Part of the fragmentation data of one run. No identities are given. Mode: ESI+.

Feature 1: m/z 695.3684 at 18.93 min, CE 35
mz,intensity
222.1460,87
236.1956,4
293.2030,100
457.1560,30
474.3052,48
513.3609,17
531.2872,50
677.3524,17
678.3484,43

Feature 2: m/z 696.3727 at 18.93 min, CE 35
mz,intensity
222.1377,93
223.2159,43
293.2369,100
294.2338,73
458.3412,38
474.3810,27
475.2800,59
532.4572,60
678.3356,27
679.3139,68

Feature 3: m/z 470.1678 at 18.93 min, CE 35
mz,intensity
144.1281,17
270.2094,15
288.0470,66
306.0024,100
452.2874,18

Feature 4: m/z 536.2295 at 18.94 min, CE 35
mz,intensity
308.0437,23
518.0549,100

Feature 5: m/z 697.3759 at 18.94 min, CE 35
mz,intensity
222.1350,91
223.1220,81
293.2367,100
294.2399,97
295.2931,59
476.2892,58
532.3298,53
533.3361,61
679.4860,59
680.3489,97

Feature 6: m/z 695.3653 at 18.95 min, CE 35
mz,intensity
221.2531,7
222.1607,61
293.2881,100
457.3366,23
474.2750,43
513.4116,12
531.4430,44
677.3340,19
678.3080,40
679.4316,5

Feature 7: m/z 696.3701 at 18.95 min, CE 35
mz,intensity
222.1785,83
223.1655,36
293.1605,100
294.2797,67
458.3651,30
475.2761,55
531.3249,31
532.3181,60
678.3909,37
679.4007,73

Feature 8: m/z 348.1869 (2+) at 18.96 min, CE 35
mz,intensity
123.0714,47
165.1660,15
222.2286,12
257.6005,24
266.2912,100
474.3356,9
531.3364,86
532.3611,21

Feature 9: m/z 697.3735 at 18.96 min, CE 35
mz,intensity
222.1827,93
223.1740,75
293.2015,89
294.2327,100
295.2980,44
475.3589,43
476.2918,56
533.3142,64
679.4205,38
680.3384,94

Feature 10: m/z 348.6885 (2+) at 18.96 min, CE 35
mz,intensity
123.1060,47
124.0221,4
165.0892,18
222.1724,9
257.6399,21
258.3202,4
266.3179,100
474.3410,7
531.2982,81
532.2979,29

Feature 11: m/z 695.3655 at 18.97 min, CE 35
mz,intensity
222.2278,72
236.1553,6
293.2198,100
457.2343,32
474.2737,48
513.3188,14
531.3747,47
677.4968,13
678.3761,40

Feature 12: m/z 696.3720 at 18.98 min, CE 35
mz,intensity
222.1735,92
223.1430,49
293.2154,100
294.2034,62
458.3620,35
474.3002,30
475.2316,53
532.3417,58
678.3410,24
679.3468,56

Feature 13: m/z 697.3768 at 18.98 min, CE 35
mz,intensity
222.1298,89
223.1758,67
293.2381,95
294.2522,98
295.2981,43
475.3031,46
476.2562,66
533.3893,63
679.3122,44
680.3171,100

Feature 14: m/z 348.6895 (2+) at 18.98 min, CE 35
mz,intensity
123.1800,57
165.0720,23
222.1400,11
257.6749,28
258.4203,8
266.1428,100
266.8449,31
474.1878,8
531.3419,97
532.3755,37

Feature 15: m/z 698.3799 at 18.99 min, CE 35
mz,intensity
222.1561,68
223.1646,73
224.2465,45
293.2414,76
294.1738,84
295.2713,76
476.3073,44
534.3602,69
680.3950,55
681.3182,100

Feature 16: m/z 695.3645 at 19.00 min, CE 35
mz,intensity
222.2788,67
236.2221,4
293.1668,100
457.2739,29
474.3167,50
513.3334,12
531.3667,52
677.5101,24
678.3458,40

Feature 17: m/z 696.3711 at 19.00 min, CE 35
mz,intensity
222.1707,81
223.2156,43
293.1685,100
294.1842,62
458.3325,34
475.2704,58
514.4100,22
532.2975,75
678.5726,24
679.5045,62

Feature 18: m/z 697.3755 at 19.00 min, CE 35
mz,intensity
222.0849,100
223.2323,68
293.2131,95
294.2258,97
295.3070,42
475.3123,43
476.3232,49
532.4402,47
533.4277,54
680.4031,83

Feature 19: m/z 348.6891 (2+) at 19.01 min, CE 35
mz,intensity
123.0423,49
124.0227,5
165.0522,20
222.1844,9
257.5399,20
258.2883,5
266.2783,100
474.3381,6
531.2986,99
532.3536,27

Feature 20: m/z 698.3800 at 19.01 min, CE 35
mz,intensity
222.1636,85
223.1055,81
224.2055,54
293.2761,61
294.2466,97
295.2350,75
476.3281,50
534.4985,57
680.4039,48
681.3465,100

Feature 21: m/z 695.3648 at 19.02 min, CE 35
mz,intensity
222.1868,76
236.1456,5
293.2229,100
457.2749,31
474.3661,51
513.3654,18
531.2455,50
677.4302,14
678.3578,46

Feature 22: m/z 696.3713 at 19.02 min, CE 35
mz,intensity
222.1400,80
223.1541,39
293.2305,100
294.2328,66
458.2686,32
474.3254,28
475.3101,47
532.3246,56
678.4691,33
679.3514,62

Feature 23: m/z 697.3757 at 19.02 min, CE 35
mz,intensity
222.1352,88
223.2283,55
293.2523,98
294.2080,100
295.3200,49
475.3138,45
476.3362,63
533.3354,74
679.3277,37
680.3490,93

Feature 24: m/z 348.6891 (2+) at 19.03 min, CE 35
mz,intensity
123.1463,50
124.1357,5
165.0617,18
222.1177,10
257.6555,33
266.2949,100
474.2900,5
531.2397,77
532.2807,29
533.3843,4

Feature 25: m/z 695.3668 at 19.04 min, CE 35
mz,intensity
222.1701,80
236.1569,6
292.7128,7
293.3405,100
457.2595,25
474.2396,50
513.3167,17
531.3799,56
677.3418,13
678.3155,42

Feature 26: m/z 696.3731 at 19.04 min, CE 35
mz,intensity
222.1190,83
223.1549,43
293.2181,100
294.2096,77
458.2761,34
474.2225,24
475.1901,60
532.3227,77
678.4667,28
679.4740,62

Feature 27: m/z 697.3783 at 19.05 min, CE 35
mz,intensity
222.1517,77
223.0952,80
293.2421,86
294.2379,100
295.2812,51
475.3638,39
476.3987,49
533.2383,65
679.3594,36
680.3933,81

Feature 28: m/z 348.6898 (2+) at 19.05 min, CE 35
mz,intensity
123.1614,52
165.0710,15
222.2132,11
257.5873,25
258.4808,3
266.2683,100
474.3294,9
531.3338,86
532.3763,31
533.3542,4

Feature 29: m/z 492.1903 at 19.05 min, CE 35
mz,intensity
177.1673,5
256.3037,18
274.2168,9
281.2381,6
313.2827,11
329.3074,17
330.2912,100
402.3023,5
474.2374,17
475.2592,18

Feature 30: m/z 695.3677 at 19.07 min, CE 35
mz,intensity
222.0763,66
236.2556,4
293.2237,100
457.2717,24
474.2386,46
513.2722,17
531.2776,46
677.4146,19
678.4020,34

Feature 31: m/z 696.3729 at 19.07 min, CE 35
mz,intensity
222.1476,89
223.1269,40
293.2163,100
294.2833,72
458.3745,31
474.3036,33
475.2969,50
532.3605,56
678.3776,33
679.3483,62

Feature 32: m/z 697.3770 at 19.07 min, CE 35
mz,intensity
222.1574,91
223.1591,66
293.2188,100
294.2498,81
295.3256,36
475.2491,44
476.3882,60
532.3165,38
533.3838,51
680.3478,75

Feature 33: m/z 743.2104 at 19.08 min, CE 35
mz,intensity
286.0966,100
403.1125,32
415.4112,44
520.1769,63
521.3254,20
561.4597,42
564.2665,19
621.1230,31
667.4828,37
724.5403,85

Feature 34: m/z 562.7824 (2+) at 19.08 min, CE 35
mz,intensity
387.1215,38
400.3729,76
427.2734,43
508.3392,31
533.4026,64
534.0906,100
544.4055,44
553.3624,59
554.0728,53
616.8438,38

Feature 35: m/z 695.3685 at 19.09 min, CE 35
mz,intensity
222.2069,79
236.2145,5
293.2181,100
457.2759,31
474.3710,56
513.3281,21
531.3594,50
677.4055,21
678.4131,38

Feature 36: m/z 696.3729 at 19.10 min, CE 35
mz,intensity
222.0832,99
223.2474,34
293.2240,100
294.2390,70
458.3828,33
474.2803,31
475.3450,62
531.3989,27
532.3483,59
679.4350,69

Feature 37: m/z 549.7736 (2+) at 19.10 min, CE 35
mz,intensity
462.0577,82
462.8372,43
521.3687,51
522.6132,67
524.5966,60
531.3574,100
532.1304,46
584.5558,43
625.6106,58
742.3521,33

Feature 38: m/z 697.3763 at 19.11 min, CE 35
mz,intensity
222.0970,85
223.1155,59
293.2337,83
294.2738,81
295.3483,46
459.3631,35
476.3959,51
533.3418,58
679.4001,38
680.3874,100

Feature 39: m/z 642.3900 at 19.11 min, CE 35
mz,intensity
429.2420,56
430.2869,95
437.2676,27
449.2344,26
480.2825,68
582.0460,26
610.3700,22
614.3229,76
624.3946,100
627.1536,56

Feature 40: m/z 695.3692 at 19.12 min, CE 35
mz,intensity
222.1801,80
236.2758,6
293.1949,100
457.2487,29
474.3560,51
513.3586,21
531.3032,51
677.3308,19
678.3569,45

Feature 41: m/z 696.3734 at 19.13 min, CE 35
mz,intensity
222.1766,88
223.1209,43
293.2298,100
294.2490,62
458.3205,34
474.3437,33
475.3032,50
532.3865,49
678.3967,26
679.3773,70

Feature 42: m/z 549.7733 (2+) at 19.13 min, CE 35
mz,intensity
285.2087,100
366.2597,30
384.1924,84
475.8724,29
505.9969,31
521.0478,24
523.0435,29
531.1314,89
531.8012,34
537.2195,33

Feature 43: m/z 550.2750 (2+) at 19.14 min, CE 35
mz,intensity
286.0554,27
367.1134,23
403.4205,45
418.3399,32
436.2089,22
462.0968,22
483.6929,23
484.7383,66
527.0803,29
532.1423,100

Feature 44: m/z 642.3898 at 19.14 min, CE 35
mz,intensity
405.3236,13
429.4570,49
430.3606,67
437.1254,15
446.1655,21
448.1386,17
480.3359,36
606.2306,14
614.3321,100
624.3638,85

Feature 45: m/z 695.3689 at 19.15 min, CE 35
mz,intensity
222.1673,72
236.2358,4
293.1797,100
457.2867,26
474.3065,43
513.4067,17
531.3180,41
677.4113,14
678.3658,38

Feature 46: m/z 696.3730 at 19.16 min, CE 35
mz,intensity
222.0071,100
223.1810,41
293.2277,100
294.2724,74
458.3360,36
474.3447,32
475.3588,47
532.3348,66
678.3767,32
679.3752,62

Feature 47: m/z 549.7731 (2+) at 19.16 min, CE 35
mz,intensity
257.1926,20
285.2573,100
343.2691,19
366.2953,52
384.2495,57
463.5955,11
531.3106,74
540.3746,15
624.4248,29
755.2792,17

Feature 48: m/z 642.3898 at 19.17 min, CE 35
mz,intensity
429.1468,21
430.2691,50
441.0052,12
448.2306,12
449.1672,15
480.4021,15
606.3467,12
610.0153,19
614.4163,35
624.3098,100

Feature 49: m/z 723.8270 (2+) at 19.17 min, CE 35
mz,intensity
389.1422,62
561.3687,39
631.9507,33
663.4796,57
676.5677,29
684.7049,24
705.2332,100
706.2834,77
836.1812,41
862.0742,30

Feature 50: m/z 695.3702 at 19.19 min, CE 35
mz,intensity
221.2101,8
222.1714,72
293.1859,100
457.1734,27
474.3486,45
513.3080,16
531.3707,40
677.3917,15
678.3552,41

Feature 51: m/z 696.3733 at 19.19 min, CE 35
mz,intensity
222.1559,82
223.1392,41
293.2098,100
294.2643,65
458.2625,35
474.2571,30
475.3356,60
532.3273,62
678.3631,27
679.3885,68

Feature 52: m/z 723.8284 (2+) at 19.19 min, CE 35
mz,intensity
293.2068,24
474.8205,24
558.2167,23
562.2564,41
663.0182,33
663.6467,23
705.3394,100
706.3878,64
814.1194,28
954.1477,25

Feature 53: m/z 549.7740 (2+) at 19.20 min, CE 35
mz,intensity
257.3822,15
285.1758,71
366.3004,24
384.3565,22
419.2037,14
420.1407,49
462.9740,14
531.4088,100
610.1390,17
624.2256,14

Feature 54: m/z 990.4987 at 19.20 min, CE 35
mz,intensity
606.2958,12
666.3464,7
750.4500,11
768.3975,100
810.4281,11
828.3859,81
912.4771,5
930.3622,71
972.2876,8

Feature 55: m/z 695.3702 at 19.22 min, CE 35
mz,intensity
221.2369,9
222.2016,78
236.1319,5
293.3146,100
457.2254,29
474.2307,48
513.4343,17
531.3078,56
677.4095,16
678.4067,42

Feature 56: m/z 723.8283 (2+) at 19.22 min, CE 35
mz,intensity
561.9673,66
576.1642,25
643.2213,29
657.6322,25
663.3185,25
687.2615,38
694.2620,42
705.2110,66
706.3576,100
868.7443,26

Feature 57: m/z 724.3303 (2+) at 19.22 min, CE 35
mz,intensity
539.2968,13
562.2496,17
594.9562,28
611.3140,19
657.2407,14
681.3360,14
692.2902,23
706.4393,100
873.7134,19
884.3036,28

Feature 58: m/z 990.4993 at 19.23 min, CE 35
mz,intensity
606.2428,9
750.4083,6
768.3342,100
810.3810,7
828.3572,74
912.4872,3
930.3235,58
972.4863,7

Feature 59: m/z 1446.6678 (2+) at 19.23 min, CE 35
mz,intensity
606.3286,29
666.3397,10
768.3852,20
828.3644,17
930.3737,7
1224.5176,56
1266.4839,5
1284.3931,100
1386.4036,42
1428.5345,6

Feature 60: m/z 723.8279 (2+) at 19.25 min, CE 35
mz,intensity
293.2293,57
531.4547,51
561.4871,44
576.5209,51
608.6859,60
692.8259,40
705.0688,100
706.4435,74
841.6524,45
845.0596,42

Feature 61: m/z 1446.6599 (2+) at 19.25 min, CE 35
mz,intensity
606.3435,26
666.4868,13
768.4227,22
828.4591,14
1206.4819,11
1224.5449,67
1266.5348,10
1284.4258,100
1386.4998,40
1428.5754,7

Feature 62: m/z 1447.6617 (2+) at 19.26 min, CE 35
mz,intensity
606.3741,19
666.3018,8
768.3507,16
828.4398,11
1224.4316,60
1266.4634,10
1284.4152,100
1285.3389,5
1386.4274,35
1428.4229,6

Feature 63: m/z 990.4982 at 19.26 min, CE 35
mz,intensity
606.3071,9
750.3945,5
768.4271,100
810.5039,6
828.3213,79
912.4525,4
930.3984,56
972.4504,7

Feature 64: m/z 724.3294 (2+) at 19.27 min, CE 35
mz,intensity
293.4058,58
400.3287,44
581.3391,46
593.9648,61
634.2844,66
658.0292,40
681.2471,48
692.4586,49
706.2382,100
1056.9026,48

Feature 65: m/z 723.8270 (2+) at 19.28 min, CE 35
mz,intensity
560.7103,51
591.6139,45
604.7088,55
656.8898,100
705.3735,65
706.6315,36
801.3940,53
842.3821,75
872.1032,47
920.9634,34

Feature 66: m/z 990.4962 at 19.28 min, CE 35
mz,intensity
606.2158,8
750.3599,7
768.4054,100
810.3241,8
828.3413,78
912.3429,4
930.4235,62
972.4905,8

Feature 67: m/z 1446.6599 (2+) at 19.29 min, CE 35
mz,intensity
606.4494,19
666.3701,11
768.4501,25
828.3702,11
930.4926,7
1224.4553,57
1283.9078,8
1284.5731,100
1386.6290,33
1428.4858,7

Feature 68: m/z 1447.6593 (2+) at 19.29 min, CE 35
mz,intensity
606.3921,19
666.4224,9
768.3813,15
828.3012,11
1224.4482,56
1225.5334,5
1266.4448,11
1284.3922,100
1285.5250,5
1386.4480,28

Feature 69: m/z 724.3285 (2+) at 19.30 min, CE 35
mz,intensity
562.3236,95
594.1218,73
620.7773,81
632.6201,49
657.4454,81
681.4842,100
706.5587,100
707.2968,51
842.5571,55
843.4882,66

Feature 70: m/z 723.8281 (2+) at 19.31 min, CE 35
mz,intensity
297.4364,32
508.2801,46
594.3579,49
604.2678,32
648.1003,58
656.5634,100
680.8149,29
691.1924,51
705.1678,41
706.4254,68

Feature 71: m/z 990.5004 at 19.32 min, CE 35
mz,intensity
606.3416,10
750.3893,11
768.3536,100
810.4564,14
828.3291,89
912.4594,6
930.3429,69
972.2971,9

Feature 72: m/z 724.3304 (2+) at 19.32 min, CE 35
mz,intensity
446.1023,89
465.0577,28
561.2073,26
562.3166,35
565.9586,25
594.1744,76
633.8694,26
657.2433,37
681.4177,56
706.2001,100

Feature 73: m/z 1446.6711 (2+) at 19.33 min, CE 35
mz,intensity
588.4589,10
606.4482,22
768.3095,29
828.3341,17
1206.4380,11
1224.5753,50
1266.5891,24
1284.4724,100
1368.5168,12
1386.5913,44

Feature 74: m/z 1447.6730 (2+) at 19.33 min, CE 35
mz,intensity
606.3027,26
768.3524,20
769.4737,18
1224.4667,43
1225.4532,70
1267.5292,28
1284.4552,64
1285.4551,100
1386.5537,30
1387.6002,55

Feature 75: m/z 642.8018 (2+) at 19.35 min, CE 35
mz,intensity
430.2584,99
448.2830,36
449.2083,27
478.2913,28
499.6953,23
614.3907,43
624.2576,84
625.3306,100
879.9279,54
899.4243,25

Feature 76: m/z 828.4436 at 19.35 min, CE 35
mz,intensity
606.3176,19
666.3172,64
750.3431,4
768.3748,100
810.3266,9

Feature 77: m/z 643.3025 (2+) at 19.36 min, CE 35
mz,intensity
463.3492,18
478.1583,10
481.2708,18
567.8778,12
583.2416,10
599.0367,13
615.2717,27
625.2248,100
634.1152,10
788.2280,11

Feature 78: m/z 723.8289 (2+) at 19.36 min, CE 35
mz,intensity
446.2064,75
465.0906,26
561.2446,33
594.2100,100
604.2958,25
705.1215,72
706.3528,46
821.1545,28
842.3409,27
882.9180,23

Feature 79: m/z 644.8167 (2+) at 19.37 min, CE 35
mz,intensity
320.3617,19
432.2412,20
433.1930,22
450.1283,17
546.6807,17
618.4403,19
626.2199,100
627.0961,49
632.5198,18
772.4752,18

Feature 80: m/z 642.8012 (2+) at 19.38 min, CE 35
mz,intensity
429.3262,27
430.3098,100
448.2368,30
449.3071,25
463.1901,37
480.2927,21
597.3218,22
614.2707,44
624.2446,69
625.2304,82

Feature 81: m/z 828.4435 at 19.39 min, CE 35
mz,intensity
606.2783,9
666.3472,17
750.4063,5
768.3475,100
810.4564,9

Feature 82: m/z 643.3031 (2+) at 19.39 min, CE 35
mz,intensity
259.0863,8
421.2601,11
431.2734,7
463.3561,13
583.0626,8
598.3440,6
601.1592,9
615.3159,6
625.2081,100
738.4049,15

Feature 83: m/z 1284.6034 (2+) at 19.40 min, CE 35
mz,intensity
588.3162,6
606.3478,41
666.3055,5
768.4792,35
828.4259,5
1092.5635,5
1122.5369,6
1206.4888,6
1224.4420,100
1266.4159,15

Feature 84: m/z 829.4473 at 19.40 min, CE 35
mz,intensity
607.2635,5
667.3582,5
751.4228,6
769.3388,100
811.3255,8

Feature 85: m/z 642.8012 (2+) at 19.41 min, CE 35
mz,intensity
284.1344,16
428.6263,20
430.0169,100
431.4484,30
448.2051,36
463.2332,20
480.2280,38
614.4610,39
624.3285,60
625.3195,78

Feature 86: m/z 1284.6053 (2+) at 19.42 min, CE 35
mz,intensity
588.3688,7
606.3503,42
666.3418,6
768.3317,29
828.3514,8
1092.5372,5
1122.3364,6
1206.5066,9
1224.3760,100
1266.5511,15

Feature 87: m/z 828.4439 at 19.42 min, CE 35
mz,intensity
606.1860,7
750.4183,5
768.3474,100
810.3815,8

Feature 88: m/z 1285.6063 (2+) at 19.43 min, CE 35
mz,intensity
606.3524,67
607.4550,25
768.2966,37
769.4863,16
1122.4097,9
1206.4900,10
1224.4092,100
1225.4214,96
1266.5248,12
1267.5208,14

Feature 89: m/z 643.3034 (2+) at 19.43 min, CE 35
mz,intensity
259.2250,15
284.0931,19
429.5027,11
448.1726,9
463.2369,28
478.1087,9
601.3455,10
611.3085,13
625.3438,100
751.2173,8

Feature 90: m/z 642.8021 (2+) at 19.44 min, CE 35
mz,intensity
428.2434,19
429.2380,93
430.3331,86
448.1508,25
463.3146,19
513.0909,22
614.0696,56
624.4005,40
625.2831,100
797.3300,20

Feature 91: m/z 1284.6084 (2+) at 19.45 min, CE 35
mz,intensity
588.3414,8
606.3800,38
666.4149,4
768.3160,27
828.4166,8
1062.4136,5
1092.3752,6
1206.5166,7
1224.4233,100
1266.5708,12

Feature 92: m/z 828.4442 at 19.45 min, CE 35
mz,intensity
606.2357,6
721.3390,3
750.3924,6
768.3492,100
810.3566,8

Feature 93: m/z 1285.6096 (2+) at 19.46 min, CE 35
mz,intensity
588.3270,11
606.3704,51
607.4192,27
768.3766,36
769.4884,16
1207.4655,10
1224.4636,96
1225.4851,100
1266.4573,13
1267.4700,18

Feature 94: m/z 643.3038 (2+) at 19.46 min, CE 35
mz,intensity
431.3127,18
463.3015,12
478.4575,14
480.7059,11
489.4337,18
535.1082,10
602.0743,15
617.4113,14
623.7000,26
625.2690,100

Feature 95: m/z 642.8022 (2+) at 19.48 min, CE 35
mz,intensity
429.3173,33
430.3467,100
448.2985,24
513.2053,54
598.1631,23
599.4376,27
610.2536,41
614.2610,30
624.3032,63
625.4333,52

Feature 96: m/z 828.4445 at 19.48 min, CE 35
mz,intensity
606.3386,6
750.4512,7
768.3655,100
810.4169,9

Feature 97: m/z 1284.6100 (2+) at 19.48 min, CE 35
mz,intensity
588.4605,7
606.3665,42
666.3642,6
768.4656,26
1092.5208,6
1152.3994,5
1206.3972,9
1223.8303,8
1224.4480,100
1266.5277,15

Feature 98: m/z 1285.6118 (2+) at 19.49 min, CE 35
mz,intensity
606.3107,50
607.4785,24
768.3847,27
769.3770,19
828.2932,9
1207.4810,9
1224.4530,88
1225.4236,100
1266.5911,11
1267.5576,11

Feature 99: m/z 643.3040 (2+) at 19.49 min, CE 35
mz,intensity
399.4052,10
430.2860,25
431.5322,10
463.3005,11
478.3700,22
481.1341,24
514.2275,50
536.2267,17
597.0101,15
625.2625,100

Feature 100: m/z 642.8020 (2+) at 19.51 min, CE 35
mz,intensity
429.1534,39
430.2223,100
512.1314,41
513.0649,94
592.2850,23
601.4560,27
610.2478,32
614.0631,33
624.3063,70
625.4120,23

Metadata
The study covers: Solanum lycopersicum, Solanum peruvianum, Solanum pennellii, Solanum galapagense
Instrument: LTQ-FT (Thermo Fisher Scientific)
Sample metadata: organism: Solanum peruvianum; cultivar: LA3858; tissue: fruit
Dataset: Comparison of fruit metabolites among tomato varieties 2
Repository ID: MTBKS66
